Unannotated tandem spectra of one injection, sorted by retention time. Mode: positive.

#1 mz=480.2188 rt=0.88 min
[128.107:100]
[129.109:9]
[159.077:11]
[195.110:11]
[205.082:75]
[230.139:20]
[247.095:12]
[276.130:14]
[318.167:17]
[360.177:30]

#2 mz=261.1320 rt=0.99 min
[70.064:9]
[84.081:9]
[86.095:7]
[98.095:8]
[109.065:11]
[120.081:16]
[130.088:15]
[132.083:14]
[199.108:10]
[261.131:100]

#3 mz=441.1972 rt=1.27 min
[84.080:7]
[130.087:14]
[162.090:12]
[254.114:9]
[264.099:25]
[282.109:100]
[283.113:16]
[310.105:26]
[439.256:20]
[441.195:12]

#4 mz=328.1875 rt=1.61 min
[114.091:17]
[116.072:11]
[128.107:16]
[157.135:15]
[162.013:21]
[186.149:100]
[187.151:11]
[233.013:42]
[247.027:12]
[261.010:27]

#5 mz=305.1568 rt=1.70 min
[110.069:6]
[120.081:7]
[123.081:10]
[130.065:9]
[144.083:6]
[146.059:13]
[156.080:10]
[188.069:7]
[277.087:6]
[305.158:100]

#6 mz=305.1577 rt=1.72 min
[84.080:8]
[109.064:8]
[109.100:4]
[120.081:9]
[123.080:5]
[130.067:5]
[156.079:6]
[162.093:11]
[188.074:5]
[305.156:100]

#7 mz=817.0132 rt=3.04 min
[163.015:2]
[221.019:10]
[223.011:4]
[238.985:9]
[240.979:5]
[419.005:96]
[420.006:16]
[421.002:100]
[422.006:12]
[422.999:28]

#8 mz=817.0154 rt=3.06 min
[221.019:8]
[223.015:4]
[238.985:11]
[240.982:6]
[277.007:2]
[419.004:100]
[420.007:16]
[421.001:80]
[422.007:10]
[422.998:27]

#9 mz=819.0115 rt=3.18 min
[221.020:8]
[238.986:7]
[240.983:6]
[419.004:60]
[420.006:13]
[421.001:100]
[422.008:15]
[422.997:37]
[424.005:4]
[425.000:5]

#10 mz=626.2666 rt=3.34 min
[120.083:4]
[196.063:4]
[333.146:7]
[456.997:4]
[540.006:4]
[541.011:15]
[559.023:5]
[622.032:8]
[623.033:100]
[624.034:30]

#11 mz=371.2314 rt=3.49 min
[84.082:10]
[110.071:4]
[132.046:5]
[136.078:11]
[137.062:15]
[164.073:30]
[197.130:5]
[210.078:100]
[211.081:7]
[215.083:5]

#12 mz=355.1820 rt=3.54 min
[84.082:13]
[130.066:9]
[144.083:10]
[146.062:29]
[151.089:100]
[152.091:11]
[188.073:34]
[209.094:10]
[214.110:7]
[338.158:7]

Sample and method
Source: Homo sapiens
Instrument: maXis
Preparation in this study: Dry fecal swabs extracted with 90% ethanol, resuspended in 50% methanol; internal standards sulfonamides; C18 reverse-phase UHPLC, Bruker maXis Impact HD, positive ESI.
This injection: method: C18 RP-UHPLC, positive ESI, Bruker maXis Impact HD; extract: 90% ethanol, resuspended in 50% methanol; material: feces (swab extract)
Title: feeding study
